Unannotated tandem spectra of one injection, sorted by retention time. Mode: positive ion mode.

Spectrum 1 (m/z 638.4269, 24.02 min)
msms = {184.1773: 2, 186.0862: 1, 302.1416: 1, 354.1972: 2, 526.0475: 3, 540.4514: 1, 580.6105: 2, 581.3812: 18, 582.2398: 100, 583.0527: 6, 620.4271: 1, 621.5441: 3}

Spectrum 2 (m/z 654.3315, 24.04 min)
msms = {209.1175: 26, 228.2387: 39, 343.2741: 16, 397.2377: 38, 398.1762: 30, 483.2704: 16, 497.2685: 22, 593.4709: 26, 595.8127: 59, 596.4966: 100, 607.0322: 18, 626.3270: 19, 635.5882: 28, 636.4547: 43}

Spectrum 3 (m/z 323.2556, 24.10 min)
msms = {93.0357: 12, 174.1664: 13, 209.0762: 19, 211.0063: 17, 235.1457: 10, 262.2241: 12, 264.9716: 12, 280.8447: 20, 287.2726: 12, 295.3130: 11, 305.1280: 100, 306.2238: 19, 314.7426: 20, 321.2346: 41}

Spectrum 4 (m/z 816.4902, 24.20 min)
msms = {184.0359: 41, 453.3770: 8, 503.3672: 9, 522.6173: 13, 631.6774: 20, 731.4150: 39, 736.3779: 10, 746.8668: 15, 757.5564: 100, 778.2023: 11, 780.5671: 14, 798.5989: 68, 799.4993: 20, 808.1110: 9}

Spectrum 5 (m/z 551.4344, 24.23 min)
msms = {95.0856: 2, 104.1070: 2, 184.0727: 12, 185.0767: 2, 295.1940: 100, 313.2044: 75, 331.2148: 3, 413.3241: 1}

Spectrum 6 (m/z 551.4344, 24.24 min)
msms = {184.1159: 2, 295.1179: 100, 313.1489: 2, 393.3618: 1, 466.3005: 2, 491.2223: 3, 493.2584: 3, 495.2719: 1, 519.3634: 1, 533.4007: 17, 534.3918: 3, 542.4063: 2}

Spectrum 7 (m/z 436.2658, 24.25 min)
msms = {98.9841: 100, 120.9821: 4, 138.9986: 11, 164.0063: 25, 179.9950: 4, 180.0252: 26, 181.0333: 11, 208.9530: 5, 210.9500: 19, 212.9460: 9, 214.1792: 11, 270.2414: 8, 344.3301: 5, 377.2145: 7}

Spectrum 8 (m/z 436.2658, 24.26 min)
msms = {180.1167: 28, 321.9289: 49, 322.9364: 59, 323.8724: 78, 324.9575: 76, 325.8665: 22, 326.8860: 22, 376.2267: 43, 377.2607: 55, 378.1657: 19, 391.3921: 20, 401.3473: 14, 418.3383: 100, 419.3935: 51}

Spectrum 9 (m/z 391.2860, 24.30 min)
msms = {113.0912: 23, 149.0612: 89, 167.0117: 29, 251.1950: 11, 261.0116: 42, 279.0860: 100, 299.3198: 27, 331.1756: 8, 333.2568: 8, 335.0131: 6, 345.2655: 7, 348.2426: 8, 373.3312: 42, 374.3524: 13}

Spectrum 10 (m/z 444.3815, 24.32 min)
msms = {205.1153: 20, 237.1997: 20, 301.2045: 24, 340.1274: 24, 359.1617: 32, 367.1965: 21, 389.1239: 31, 402.3811: 32, 408.2596: 26, 417.2800: 26, 426.3613: 83, 427.2151: 100, 427.8491: 20, 429.2564: 24}

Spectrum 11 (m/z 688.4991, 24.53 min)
msms = {397.2991: 13, 415.2679: 25, 431.0798: 33, 432.1651: 13, 433.1404: 16, 483.4904: 26, 503.3110: 14, 603.2584: 21, 628.2410: 33, 632.4577: 17, 644.2192: 16, 653.4423: 31, 670.1907: 67, 671.4361: 100}

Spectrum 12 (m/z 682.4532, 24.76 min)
msms = {482.4850: 8, 488.3707: 9, 582.1028: 11, 597.1123: 10, 622.3727: 20, 623.6866: 28, 624.5823: 13, 626.4139: 11, 636.6342: 9, 637.4404: 100, 651.7532: 12, 663.8818: 17, 664.5381: 44, 665.4979: 36}

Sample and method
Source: Homo sapiens
Mass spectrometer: LTQ Orbitrap Velos
Sample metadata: time: 36 h; strain: Calu-3; method: lipidomics LC-MS/MS, positive mode, C18 column, LTQ Orbitrap Velos; material: cultured lung cells, lipid extract; extract: MPLEx chloroform/methanol, organic phase (lipids); treatment: pandemic H1N1 influenza virus (Cal04)
Data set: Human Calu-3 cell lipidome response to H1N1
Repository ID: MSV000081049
